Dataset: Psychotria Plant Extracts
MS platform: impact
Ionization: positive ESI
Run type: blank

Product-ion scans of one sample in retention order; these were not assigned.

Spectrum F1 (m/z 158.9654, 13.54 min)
productMz <- c(116.055, 119.893, 120.081, 120.096, 128.068, 131.059, 133.087, 143.072, 144.084, 145.077, 145.810, 146.084, 157.088)
rel_int <- c(35, 20, 16, 8, 26, 25, 21, 27, 26, 100, 15, 59, 15)

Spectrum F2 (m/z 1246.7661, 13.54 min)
productMz <- c(133.945, 158.962, 226.950, 254.117, 362.928, 430.908, 498.902, 566.883, 587.560, 588.571, 634.852, 702.865, 770.844, 887.762)
rel_int <- c(17, 20, 100, 19, 37, 60, 31, 25, 19, 16, 17, 17, 20, 17)

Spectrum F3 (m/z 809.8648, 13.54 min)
productMz <- c(129.988, 147.084, 158.961, 200.955, 218.878, 226.951, 243.947, 265.962, 285.101, 362.935, 423.185, 771.992, 807.564, 807.665)
rel_int <- c(96, 46, 85, 59, 55, 100, 45, 96, 42, 44, 52, 53, 44, 43)

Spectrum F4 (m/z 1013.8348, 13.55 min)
productMz <- c(152.092, 158.965, 226.952, 265.960, 281.860, 285.232, 342.974, 378.996, 440.242, 469.925, 608.896, 725.392, 851.463, 996.808)
rel_int <- c(42, 35, 100, 77, 39, 52, 37, 44, 39, 73, 39, 37, 38, 39)

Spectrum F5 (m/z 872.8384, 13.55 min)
productMz <- c(158.967, 197.977, 211.116, 216.930, 226.950, 260.203, 265.958, 294.935, 295.155, 334.949, 430.924, 566.887, 841.567, 870.631)
rel_int <- c(24, 22, 20, 22, 100, 19, 20, 32, 19, 20, 32, 19, 20, 21)

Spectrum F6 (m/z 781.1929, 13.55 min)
productMz <- c(122.102, 158.962, 218.913, 301.069, 337.094, 374.257, 375.930, 447.896, 586.890, 743.515, 748.037, 751.820, 755.524, 778.526)
rel_int <- c(31, 100, 28, 30, 26, 24, 38, 27, 24, 25, 31, 26, 24, 27)

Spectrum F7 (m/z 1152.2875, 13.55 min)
productMz <- c(158.967, 200.960, 226.949, 227.963, 228.947, 265.960, 283.051, 323.148, 362.920, 362.946, 380.319, 469.928, 621.866, 1035.854)
rel_int <- c(44, 28, 100, 29, 29, 58, 24, 29, 41, 33, 26, 29, 24, 24)

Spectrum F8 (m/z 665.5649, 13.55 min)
productMz <- c(158.959, 200.958, 206.054, 226.958, 259.276, 283.254, 283.282, 311.294, 358.336, 364.309, 551.322, 555.653, 662.472, 663.469)
rel_int <- c(52, 36, 32, 100, 33, 37, 32, 49, 27, 30, 29, 32, 32, 64)

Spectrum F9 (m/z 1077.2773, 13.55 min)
productMz <- c(132.986, 158.965, 226.955, 259.173, 275.029, 336.930, 362.929, 431.917, 465.216, 483.255, 500.905, 640.194, 785.366, 1074.823)
rel_int <- c(33, 63, 100, 29, 31, 33, 54, 31, 29, 30, 30, 36, 31, 29)

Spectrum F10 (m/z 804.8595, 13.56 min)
productMz <- c(129.987, 132.986, 158.967, 199.139, 226.951, 262.159, 265.064, 265.963, 362.931, 571.729, 575.385, 665.555, 709.151, 740.718)
rel_int <- c(21, 21, 55, 19, 100, 19, 21, 29, 54, 20, 21, 24, 28, 20)

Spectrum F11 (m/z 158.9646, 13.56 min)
productMz <- c(98.946, 104.050, 116.056, 116.073, 118.063, 128.092, 131.060, 132.081, 133.084, 134.096, 141.050, 144.080, 145.077, 146.081)
rel_int <- c(44, 53, 38, 42, 18, 74, 40, 41, 37, 34, 42, 51, 86, 100)

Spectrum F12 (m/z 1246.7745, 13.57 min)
productMz <- c(158.964, 226.949, 265.962, 295.100, 362.928, 394.870, 430.910, 498.899, 566.887, 590.564, 634.880, 702.867, 769.588, 906.833)
rel_int <- c(42, 100, 40, 33, 65, 25, 41, 28, 49, 26, 32, 44, 25, 31)

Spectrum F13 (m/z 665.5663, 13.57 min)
productMz <- c(121.012, 129.994, 152.998, 197.222, 226.948, 227.956, 283.264, 309.285, 317.157, 329.254, 333.941, 397.195, 663.443, 663.566)
rel_int <- c(39, 40, 42, 31, 53, 40, 100, 33, 33, 35, 34, 36, 50, 46)

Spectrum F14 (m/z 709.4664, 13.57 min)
productMz <- c(129.998, 158.959, 226.951, 243.941, 255.009, 337.906, 468.833, 478.828, 574.382, 641.474, 642.483, 643.486, 706.518, 707.630)
rel_int <- c(60, 59, 63, 42, 42, 49, 43, 40, 40, 100, 80, 45, 43, 40)

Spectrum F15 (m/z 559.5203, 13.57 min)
productMz <- c(137.919, 200.952, 203.130, 216.912, 223.162, 289.032, 357.134, 427.239, 472.348, 502.398, 515.373, 547.301, 557.423, 557.493)
rel_int <- c(96, 67, 90, 88, 100, 50, 79, 81, 73, 56, 56, 35, 65, 75)

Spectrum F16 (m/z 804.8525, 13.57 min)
productMz <- c(158.967, 197.055, 226.951, 270.974, 430.913, 455.004, 498.902, 624.429, 686.751, 702.867, 720.030, 784.863, 785.203, 802.040)
rel_int <- c(41, 36, 100, 28, 59, 27, 26, 32, 29, 24, 25, 31, 28, 31)

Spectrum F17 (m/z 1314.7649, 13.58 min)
productMz <- c(107.965, 226.948, 227.957, 242.928, 294.921, 294.942, 362.929, 363.929, 430.919, 566.907, 605.942, 702.869, 809.866, 1246.783)
rel_int <- c(31, 88, 48, 44, 35, 55, 86, 33, 100, 56, 34, 47, 32, 31)

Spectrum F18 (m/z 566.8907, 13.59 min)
productMz <- c(114.058, 120.869, 158.966, 226.951, 227.942, 282.281, 283.288, 298.925, 300.310, 310.309, 327.318, 532.387, 533.389, 563.865)
rel_int <- c(14, 12, 100, 76, 12, 22, 14, 12, 12, 13, 10, 15, 14, 17)

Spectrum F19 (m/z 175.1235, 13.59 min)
productMz <- c(104.049, 118.059, 132.080, 133.075, 144.068, 145.081, 158.093, 159.088, 160.099, 160.130, 161.101, 161.122, 162.126, 175.121)
rel_int <- c(35, 39, 39, 40, 41, 100, 53, 36, 97, 30, 33, 47, 31, 88)

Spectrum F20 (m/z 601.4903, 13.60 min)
productMz <- c(158.964, 173.005, 179.000, 180.977, 180.989, 180.998, 194.997, 197.012, 199.000, 210.984, 213.007, 226.953, 541.968, 601.487)
rel_int <- c(43, 44, 67, 56, 57, 81, 79, 81, 43, 100, 47, 48, 45, 57)

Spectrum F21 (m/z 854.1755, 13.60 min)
productMz <- c(158.967, 195.045, 211.008, 211.104, 226.949, 310.921, 320.858, 380.313, 398.831, 405.817, 446.890, 488.131, 689.361, 854.173)
rel_int <- c(43, 32, 33, 32, 100, 32, 33, 32, 30, 30, 30, 29, 31, 85)

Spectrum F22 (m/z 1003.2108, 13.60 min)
productMz <- c(158.966, 226.948, 228.952, 237.149, 287.140, 360.312, 363.929, 430.903, 430.929, 456.848, 528.921, 639.131, 836.411, 1001.709)
rel_int <- c(41, 71, 34, 34, 40, 39, 58, 100, 60, 35, 35, 33, 43, 41)

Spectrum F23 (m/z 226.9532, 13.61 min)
productMz <- c(118.066, 130.066, 143.081, 155.069, 183.104, 189.241, 193.088, 194.099, 195.093, 197.107, 198.115, 209.108, 210.108, 211.128)
rel_int <- c(51, 34, 38, 31, 34, 40, 35, 42, 38, 39, 32, 70, 100, 78)

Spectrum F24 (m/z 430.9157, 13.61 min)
productMz <- c(151.136, 158.964, 181.897, 203.071, 226.955, 228.956, 276.993, 311.286, 313.105, 319.075, 387.236, 389.291, 428.310, 429.233)
rel_int <- c(38, 100, 35, 37, 37, 33, 33, 75, 31, 35, 31, 33, 37, 38)

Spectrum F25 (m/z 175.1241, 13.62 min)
productMz <- c(104.049, 118.068, 130.069, 131.069, 144.074, 145.079, 146.093, 148.119, 150.977, 159.093, 160.095, 161.102, 173.110, 175.121)
rel_int <- c(24, 19, 27, 24, 23, 26, 31, 25, 30, 95, 48, 34, 24, 100)

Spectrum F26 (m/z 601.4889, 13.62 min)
productMz <- c(155.170, 179.003, 180.978, 182.996, 194.996, 196.977, 197.012, 213.008, 227.957, 265.954, 297.207, 598.403, 599.409, 601.486)
rel_int <- c(40, 58, 70, 39, 100, 73, 92, 73, 38, 55, 39, 44, 39, 44)

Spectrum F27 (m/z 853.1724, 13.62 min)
productMz <- c(158.966, 200.960, 226.956, 231.929, 239.954, 242.922, 265.978, 279.061, 362.910, 390.206, 431.739, 824.181, 850.659, 853.183)
rel_int <- c(46, 22, 100, 24, 26, 21, 22, 29, 29, 25, 22, 28, 21, 28)

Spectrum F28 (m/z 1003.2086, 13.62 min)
productMz <- c(167.070, 226.948, 310.964, 419.263, 437.174, 459.887, 529.348, 566.871, 727.350, 732.825, 775.963, 802.933, 1001.235, 1003.201)
rel_int <- c(58, 60, 51, 52, 58, 50, 61, 55, 57, 55, 51, 57, 100, 87)

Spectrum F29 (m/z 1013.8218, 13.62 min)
productMz <- c(129.992, 226.951, 243.115, 265.955, 270.984, 337.866, 362.923, 430.919, 469.343, 489.365, 498.908, 566.877, 605.914, 849.508)
rel_int <- c(27, 100, 28, 56, 30, 27, 30, 30, 28, 38, 28, 30, 28, 37)

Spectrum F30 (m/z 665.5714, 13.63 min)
productMz <- c(158.971, 183.862, 210.131, 211.938, 216.924, 226.950, 239.134, 283.242, 311.290, 395.168, 518.986, 642.735, 643.104, 662.498)
rel_int <- c(65, 57, 35, 38, 51, 100, 42, 33, 70, 32, 48, 42, 44, 34)

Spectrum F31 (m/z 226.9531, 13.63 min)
productMz <- c(142.086, 143.074, 158.097, 163.025, 168.083, 173.113, 180.060, 182.085, 183.112, 194.821, 195.095, 199.122, 209.106, 212.133)
rel_int <- c(53, 66, 52, 57, 48, 46, 47, 49, 47, 48, 92, 50, 100, 94)

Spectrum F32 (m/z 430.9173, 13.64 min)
productMz <- c(120.986, 133.046, 158.966, 159.972, 226.946, 226.994, 311.277, 311.305, 347.364, 387.232, 428.141, 428.224, 429.291, 429.341)
rel_int <- c(39, 27, 100, 34, 27, 27, 30, 48, 24, 20, 26, 25, 30, 29)

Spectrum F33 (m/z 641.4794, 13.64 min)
productMz <- c(118.995, 121.015, 130.003, 153.009, 226.949, 256.234, 311.305, 312.307, 371.165, 389.299, 475.404, 601.476, 606.307, 641.475)
rel_int <- c(44, 74, 45, 43, 76, 50, 42, 43, 60, 44, 42, 56, 43, 100)

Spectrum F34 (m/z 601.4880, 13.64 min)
productMz <- c(129.983, 142.029, 158.964, 179.001, 180.984, 195.002, 196.000, 210.993, 213.008, 214.005, 226.951, 228.997, 253.014, 598.910)
rel_int <- c(53, 40, 50, 92, 72, 100, 42, 62, 65, 54, 79, 95, 40, 42)

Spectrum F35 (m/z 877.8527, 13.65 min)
productMz <- c(129.991, 158.969, 200.951, 226.954, 266.953, 298.905, 336.941, 350.189, 362.931, 372.961, 401.940, 411.132, 469.930, 741.537)
rel_int <- c(57, 92, 60, 73, 39, 42, 35, 36, 100, 36, 43, 34, 39, 42)

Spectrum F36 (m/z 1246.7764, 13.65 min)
productMz <- c(158.959, 226.951, 252.119, 265.969, 310.923, 362.921, 430.916, 437.199, 446.882, 498.903, 566.881, 619.319, 699.886, 702.855)
rel_int <- c(40, 100, 43, 28, 30, 49, 72, 30, 30, 34, 31, 29, 29, 43)

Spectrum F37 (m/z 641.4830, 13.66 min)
productMz <- c(121.011, 137.006, 152.824, 226.952, 244.112, 304.981, 311.324, 311.934, 373.284, 428.219, 571.472, 606.419, 638.101, 639.424)
rel_int <- c(100, 40, 41, 35, 39, 36, 50, 33, 36, 34, 39, 36, 47, 43)

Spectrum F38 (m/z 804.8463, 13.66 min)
productMz <- c(129.986, 158.963, 191.036, 197.967, 226.949, 236.023, 259.924, 430.917, 573.458, 602.191, 655.381, 669.514, 759.359, 790.249)
rel_int <- c(17, 49, 19, 21, 100, 18, 20, 29, 17, 17, 18, 19, 19, 29)

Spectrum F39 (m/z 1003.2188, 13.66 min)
productMz <- c(151.814, 226.952, 243.941, 247.128, 270.146, 285.925, 384.714, 401.935, 430.901, 571.091, 685.225, 714.897, 823.518, 1001.192)
rel_int <- c(40, 100, 39, 32, 32, 40, 34, 36, 53, 46, 42, 39, 36, 49)

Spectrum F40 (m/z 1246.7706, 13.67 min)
productMz <- c(226.950, 362.926, 392.143, 406.949, 430.908, 430.913, 488.898, 498.893, 566.738, 566.888, 634.885, 702.833, 741.899, 1245.265)
rel_int <- c(100, 63, 21, 27, 58, 60, 22, 23, 21, 54, 50, 30, 34, 26)

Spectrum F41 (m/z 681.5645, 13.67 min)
productMz <- c(184.072, 224.941, 226.955, 259.065, 312.292, 320.865, 381.974, 391.898, 463.184, 595.349, 619.610, 656.742, 678.329, 679.547)
rel_int <- c(41, 44, 69, 37, 39, 43, 44, 37, 42, 56, 38, 44, 52, 100)

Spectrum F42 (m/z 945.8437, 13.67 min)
productMz <- c(158.966, 197.799, 226.950, 247.811, 265.961, 266.953, 320.969, 352.893, 362.936, 431.922, 498.912, 567.881, 763.439, 881.630)
rel_int <- c(32, 33, 100, 29, 82, 29, 27, 25, 56, 35, 25, 32, 26, 30)

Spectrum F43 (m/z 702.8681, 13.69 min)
productMz <- c(158.964, 159.967, 200.951, 226.858, 226.891, 226.951, 294.937, 362.931, 430.911, 536.814, 615.316, 672.926, 699.489, 700.837)
rel_int <- c(49, 10, 10, 10, 16, 100, 10, 10, 12, 11, 11, 11, 14, 15)

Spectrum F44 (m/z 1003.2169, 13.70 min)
productMz <- c(158.970, 202.979, 218.913, 226.955, 252.969, 291.158, 362.911, 362.946, 430.905, 497.192, 689.552, 1000.687, 1001.159, 1001.214)
rel_int <- c(60, 35, 37, 100, 33, 34, 52, 57, 75, 34, 45, 34, 42, 37)

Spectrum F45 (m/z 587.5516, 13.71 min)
productMz <- c(127.083, 135.003, 162.951, 200.909, 226.967, 236.868, 297.279, 299.734, 556.342, 569.683, 575.174, 584.380, 585.458, 587.543)
rel_int <- c(9, 12, 9, 8, 9, 12, 8, 10, 10, 10, 9, 10, 9, 100)

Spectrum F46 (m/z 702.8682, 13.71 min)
productMz <- c(123.112, 158.963, 159.954, 211.032, 226.952, 227.955, 294.947, 321.246, 362.930, 551.485, 699.015, 699.205, 700.008, 700.500)
rel_int <- c(9, 53, 8, 8, 100, 12, 10, 10, 13, 10, 10, 8, 9, 11)

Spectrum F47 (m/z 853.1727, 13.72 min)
productMz <- c(174.953, 191.146, 226.951, 242.925, 243.929, 254.103, 266.992, 293.966, 343.242, 362.915, 409.768, 430.912, 498.887, 822.506)
rel_int <- c(25, 26, 100, 49, 25, 28, 29, 24, 25, 25, 37, 25, 31, 28)

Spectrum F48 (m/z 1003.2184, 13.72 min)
productMz <- c(172.124, 200.957, 226.951, 401.184, 430.921, 447.901, 452.367, 524.828, 525.804, 566.931, 642.481, 935.598, 955.550, 999.681)
rel_int <- c(38, 29, 100, 36, 52, 32, 31, 30, 35, 36, 30, 31, 30, 30)

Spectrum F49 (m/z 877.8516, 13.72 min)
productMz <- c(107.108, 129.992, 158.964, 197.986, 200.956, 226.953, 236.779, 265.960, 334.300, 362.935, 404.913, 430.911, 469.913, 471.310)
rel_int <- c(28, 20, 37, 22, 20, 100, 19, 100, 20, 31, 22, 31, 24, 22)

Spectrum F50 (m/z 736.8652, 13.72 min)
productMz <- c(226.949, 231.041, 265.965, 292.147, 294.929, 336.948, 362.929, 392.312, 430.890, 453.324, 477.348, 577.438, 733.551, 734.844)
rel_int <- c(100, 42, 42, 40, 45, 49, 73, 39, 41, 38, 38, 40, 55, 45)

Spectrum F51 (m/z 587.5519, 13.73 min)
productMz <- c(117.146, 200.957, 238.218, 254.119, 316.098, 388.101, 413.168, 539.331, 546.761, 584.475, 584.890, 585.372, 585.539, 587.546)
rel_int <- c(13, 14, 11, 11, 10, 11, 11, 10, 10, 13, 10, 13, 10, 100)

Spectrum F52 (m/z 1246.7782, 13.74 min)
productMz <- c(119.006, 226.952, 265.954, 359.889, 362.923, 363.933, 430.910, 489.104, 498.904, 566.879, 634.868, 702.875, 906.791, 1189.006)
rel_int <- c(12, 100, 14, 14, 31, 14, 45, 14, 18, 13, 20, 18, 13, 15)

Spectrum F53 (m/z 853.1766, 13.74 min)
productMz <- c(129.987, 158.967, 226.953, 242.925, 312.039, 363.265, 379.318, 422.865, 430.912, 430.978, 511.207, 533.394, 831.865, 851.039)
rel_int <- c(46, 89, 100, 49, 42, 42, 52, 41, 79, 45, 43, 43, 48, 41)

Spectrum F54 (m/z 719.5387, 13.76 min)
productMz <- c(135.013, 158.973, 177.089, 226.956, 239.245, 243.939, 294.937, 324.017, 371.156, 674.772, 716.446, 717.487, 719.537, 719.546)
rel_int <- c(38, 89, 32, 100, 32, 32, 36, 32, 34, 44, 33, 41, 45, 55)

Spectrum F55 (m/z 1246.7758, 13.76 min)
productMz <- c(157.844, 158.960, 226.952, 227.947, 265.969, 294.940, 343.132, 362.919, 430.907, 498.900, 499.939, 634.876, 695.159, 906.798)
rel_int <- c(30, 61, 100, 34, 31, 45, 28, 56, 49, 61, 35, 61, 29, 27)

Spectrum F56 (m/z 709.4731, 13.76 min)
productMz <- c(157.085, 200.952, 216.917, 226.951, 265.965, 396.906, 439.145, 439.202, 440.167, 517.405, 641.476, 678.442, 706.487, 707.481)
rel_int <- c(29, 30, 34, 50, 30, 30, 36, 36, 30, 30, 100, 33, 33, 38)

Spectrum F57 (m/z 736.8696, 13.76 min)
productMz <- c(113.047, 158.959, 212.973, 226.949, 301.208, 316.155, 349.261, 362.946, 430.908, 718.734, 733.512, 734.521, 734.612, 734.841)
rel_int <- c(34, 25, 25, 100, 27, 30, 30, 27, 43, 29, 27, 51, 28, 26)

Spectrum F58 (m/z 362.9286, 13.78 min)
productMz <- c(125.063, 158.963, 226.948, 227.003, 228.174)
rel_int <- c(31, 100, 45, 14, 13)

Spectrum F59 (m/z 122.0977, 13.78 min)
productMz <- c(106.066, 107.075, 108.077, 120.083, 122.096)
rel_int <- c(44, 100, 18, 13, 11)

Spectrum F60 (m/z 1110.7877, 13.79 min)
productMz <- c(158.967, 226.952, 227.957, 362.929, 430.917, 431.917, 498.897, 566.883, 566.916, 634.879, 642.483, 711.146, 731.473, 978.831)
rel_int <- c(12, 100, 9, 35, 21, 10, 16, 37, 12, 10, 10, 10, 10, 9)

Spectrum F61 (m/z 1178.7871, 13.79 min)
productMz <- c(158.960, 158.981, 189.899, 226.953, 227.000, 362.924, 378.888, 472.907, 498.899, 499.906, 634.867, 664.462, 693.371, 831.614)
rel_int <- c(30, 20, 20, 100, 21, 23, 21, 26, 54, 20, 32, 21, 20, 21)

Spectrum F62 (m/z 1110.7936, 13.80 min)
productMz <- c(172.124, 226.953, 265.969, 315.773, 318.972, 362.920, 430.917, 431.905, 432.923, 498.903, 565.938, 566.869, 566.922, 598.549)
rel_int <- c(15, 100, 13, 16, 14, 47, 28, 15, 14, 20, 13, 14, 16, 13)

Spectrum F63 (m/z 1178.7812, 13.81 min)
productMz <- c(158.965, 197.982, 226.950, 228.953, 292.965, 352.901, 362.925, 430.914, 431.926, 448.976, 465.204, 498.896, 566.893, 568.892)
rel_int <- c(32, 14, 100, 15, 17, 14, 40, 42, 16, 14, 14, 38, 22, 16)

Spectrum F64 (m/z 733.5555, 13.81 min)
productMz <- c(158.965, 183.053, 226.951, 291.009, 354.901, 362.930, 430.925, 491.357, 498.910, 560.492, 562.889, 698.997, 731.038, 733.558)
rel_int <- c(53, 27, 100, 29, 30, 26, 35, 25, 28, 35, 26, 37, 29, 35)

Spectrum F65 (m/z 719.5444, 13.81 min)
productMz <- c(158.970, 170.195, 212.106, 226.949, 227.951, 243.940, 245.960, 265.966, 347.267, 441.325, 584.507, 716.501, 717.980, 719.543)
rel_int <- c(42, 44, 44, 100, 39, 52, 46, 40, 41, 45, 46, 45, 54, 50)

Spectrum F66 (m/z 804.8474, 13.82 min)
productMz <- c(129.984, 158.964, 221.193, 226.955, 258.153, 265.957, 369.223, 430.920, 464.080, 499.913, 574.011, 649.393, 680.960, 784.554)
rel_int <- c(32, 100, 29, 76, 31, 36, 32, 48, 29, 29, 36, 34, 32, 31)

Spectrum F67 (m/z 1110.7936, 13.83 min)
productMz <- c(158.962, 226.953, 236.880, 265.959, 294.941, 301.218, 362.927, 363.932, 364.325, 430.913, 506.892, 566.886, 634.899, 1042.771)
rel_int <- c(28, 100, 16, 27, 19, 17, 31, 27, 19, 40, 17, 26, 21, 21)

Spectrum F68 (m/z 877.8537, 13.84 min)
productMz <- c(158.967, 226.949, 228.952, 237.877, 265.964, 287.134, 358.958, 362.926, 363.061, 402.937, 404.901, 469.170, 668.577, 875.618)
rel_int <- c(57, 100, 32, 24, 55, 24, 31, 65, 25, 37, 30, 21, 23, 25)

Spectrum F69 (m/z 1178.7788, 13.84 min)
productMz <- c(158.982, 226.949, 294.944, 317.910, 362.927, 401.945, 430.912, 431.942, 498.904, 499.277, 537.910, 634.864, 702.859, 880.478)
rel_int <- c(18, 100, 18, 21, 62, 17, 77, 18, 25, 21, 18, 27, 25, 19)

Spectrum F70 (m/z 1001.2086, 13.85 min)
productMz <- c(158.966, 226.952, 227.119, 242.922, 246.069, 333.966, 362.907, 362.935, 388.843, 453.033, 583.868, 663.451, 968.685, 1001.198)
rel_int <- c(62, 67, 58, 89, 61, 58, 56, 86, 61, 63, 75, 56, 81, 100)

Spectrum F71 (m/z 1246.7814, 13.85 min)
productMz <- c(158.969, 226.950, 244.921, 294.939, 362.936, 380.121, 400.220, 430.909, 452.063, 469.882, 498.901, 542.136, 566.894, 622.879)
rel_int <- c(24, 100, 23, 33, 40, 24, 25, 63, 27, 24, 33, 23, 27, 30)

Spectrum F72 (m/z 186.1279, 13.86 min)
productMz <- c(101.914, 128.063, 130.051, 131.090, 154.168, 159.097, 168.087, 169.090, 170.085, 170.145, 171.094, 172.116, 182.093, 186.128)
rel_int <- c(39, 35, 34, 39, 35, 32, 61, 44, 33, 33, 100, 36, 33, 59)

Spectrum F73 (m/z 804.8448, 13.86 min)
productMz <- c(158.946, 158.970, 161.931, 226.953, 261.312, 265.959, 265.991, 362.928, 430.919, 465.204, 577.368, 722.431, 772.518, 801.980)
rel_int <- c(41, 80, 38, 100, 39, 72, 37, 43, 46, 47, 43, 47, 40, 47)

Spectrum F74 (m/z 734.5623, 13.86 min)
productMz <- c(121.010, 158.964, 175.957, 197.093, 213.081, 226.952, 255.088, 348.246, 359.206, 362.087, 365.047, 430.918, 665.549, 705.382)
rel_int <- c(30, 68, 41, 44, 29, 100, 30, 39, 29, 29, 31, 32, 31, 30)

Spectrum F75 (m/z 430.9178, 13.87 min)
productMz <- c(158.962, 226.954, 295.087, 311.289, 311.895, 312.310, 313.172, 351.202, 397.708, 429.311)
rel_int <- c(100, 38, 19, 19, 12, 22, 13, 18, 5, 19)

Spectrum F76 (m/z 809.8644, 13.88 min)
productMz <- c(129.939, 158.965, 189.000, 197.970, 221.972, 226.949, 253.983, 265.956, 310.200, 322.200, 401.922, 500.906, 615.545, 783.850)
rel_int <- c(31, 100, 32, 32, 31, 38, 29, 70, 30, 31, 30, 32, 35, 39)

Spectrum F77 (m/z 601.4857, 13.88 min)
productMz <- c(117.146, 129.987, 158.966, 178.999, 179.999, 180.977, 185.121, 194.997, 196.979, 197.012, 210.990, 215.006, 227.957, 228.997)
rel_int <- c(34, 31, 38, 100, 53, 42, 32, 48, 64, 42, 73, 35, 45, 62)

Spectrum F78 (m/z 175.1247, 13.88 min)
productMz <- c(107.073, 118.068, 124.963, 143.053, 145.075, 146.096, 147.104, 149.895, 159.089, 159.115, 160.101, 161.104, 173.107, 175.125)
rel_int <- c(28, 31, 38, 26, 60, 30, 26, 29, 100, 26, 61, 27, 27, 51)

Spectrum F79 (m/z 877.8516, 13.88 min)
productMz <- c(129.991, 226.953, 265.966, 336.934, 372.162, 380.886, 431.918, 502.903, 582.862, 771.633, 782.998, 815.712, 850.529, 874.617)
rel_int <- c(29, 100, 67, 25, 25, 23, 30, 25, 28, 23, 24, 33, 28, 33)

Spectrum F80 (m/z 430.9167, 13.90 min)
productMz <- c(158.964, 226.955, 311.289, 319.178, 375.363, 387.212, 415.198, 416.184, 428.293)
rel_int <- c(100, 29, 52, 40, 35, 39, 31, 32, 24)

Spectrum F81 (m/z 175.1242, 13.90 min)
productMz <- c(117.059, 118.072, 119.056, 125.939, 131.058, 133.080, 144.076, 145.075, 146.083, 146.104, 159.091, 160.101, 161.092, 175.125)
rel_int <- c(30, 29, 25, 26, 25, 26, 23, 100, 26, 28, 84, 74, 23, 57)

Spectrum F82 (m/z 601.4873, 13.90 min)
productMz <- c(164.986, 178.996, 179.999, 195.000, 197.014, 197.975, 210.989, 213.009, 226.953, 229.012, 281.109, 362.930, 598.400, 598.893)
rel_int <- c(74, 57, 92, 99, 100, 57, 55, 54, 52, 38, 47, 60, 66, 70)

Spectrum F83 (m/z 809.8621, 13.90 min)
productMz <- c(129.990, 158.964, 226.950, 229.975, 246.947, 250.040, 265.962, 349.072, 401.953, 444.953, 488.291, 764.529, 784.563, 789.231)
rel_int <- c(40, 49, 100, 19, 19, 18, 46, 17, 31, 17, 17, 18, 30, 18)

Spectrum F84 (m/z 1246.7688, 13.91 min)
productMz <- c(158.963, 226.757, 226.951, 294.939, 309.989, 362.921, 430.915, 469.928, 498.893, 566.890, 634.888, 646.616, 770.845, 838.835)
rel_int <- c(62, 26, 100, 35, 27, 58, 72, 27, 46, 56, 38, 25, 28, 25)

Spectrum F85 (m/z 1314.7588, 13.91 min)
productMz <- c(183.066, 222.144, 226.950, 256.958, 265.959, 362.926, 363.941, 430.919, 498.910, 566.889, 634.872, 702.846, 770.873, 965.606)
rel_int <- c(38, 24, 84, 23, 32, 61, 21, 100, 33, 29, 25, 47, 22, 21)

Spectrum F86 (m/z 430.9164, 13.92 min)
productMz <- c(158.964, 159.969, 184.880, 212.764, 224.127, 226.053, 226.955, 313.299, 398.196, 429.318, 429.356)
rel_int <- c(82, 24, 35, 34, 32, 19, 100, 21, 19, 34, 21)

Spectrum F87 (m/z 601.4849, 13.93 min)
productMz <- c(164.984, 172.898, 179.001, 180.979, 195.000, 195.996, 196.974, 210.988, 213.008, 214.983, 226.951, 229.006, 265.966, 267.054)
rel_int <- c(100, 27, 90, 46, 85, 69, 43, 38, 35, 28, 48, 33, 28, 29)

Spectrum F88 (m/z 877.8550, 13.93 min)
productMz <- c(129.984, 158.963, 226.951, 265.965, 267.962, 295.949, 333.933, 336.931, 401.940, 420.825, 447.900, 469.916, 475.281, 593.388)
rel_int <- c(32, 100, 80, 63, 31, 35, 31, 75, 36, 30, 28, 48, 28, 33)

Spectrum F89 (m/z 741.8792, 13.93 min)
productMz <- c(117.092, 122.102, 158.969, 164.099, 226.951, 264.801, 265.961, 268.957, 413.275, 433.304, 570.293, 721.589, 723.507, 725.558)
rel_int <- c(34, 26, 45, 26, 100, 31, 60, 28, 28, 25, 27, 26, 28, 30)

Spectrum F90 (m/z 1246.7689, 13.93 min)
productMz <- c(158.959, 172.958, 226.953, 265.961, 362.927, 430.914, 498.912, 566.886, 586.239, 634.873, 702.850, 770.830, 912.501, 1244.249)
rel_int <- c(31, 19, 54, 19, 35, 100, 36, 41, 21, 22, 21, 33, 23, 21)

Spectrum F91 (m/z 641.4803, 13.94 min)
productMz <- c(106.951, 121.014, 129.992, 137.009, 153.002, 155.015, 158.965, 215.996, 226.952, 242.930, 283.274, 307.946, 639.762, 641.480)
rel_int <- c(44, 57, 48, 100, 67, 58, 43, 43, 68, 43, 46, 48, 51, 53)
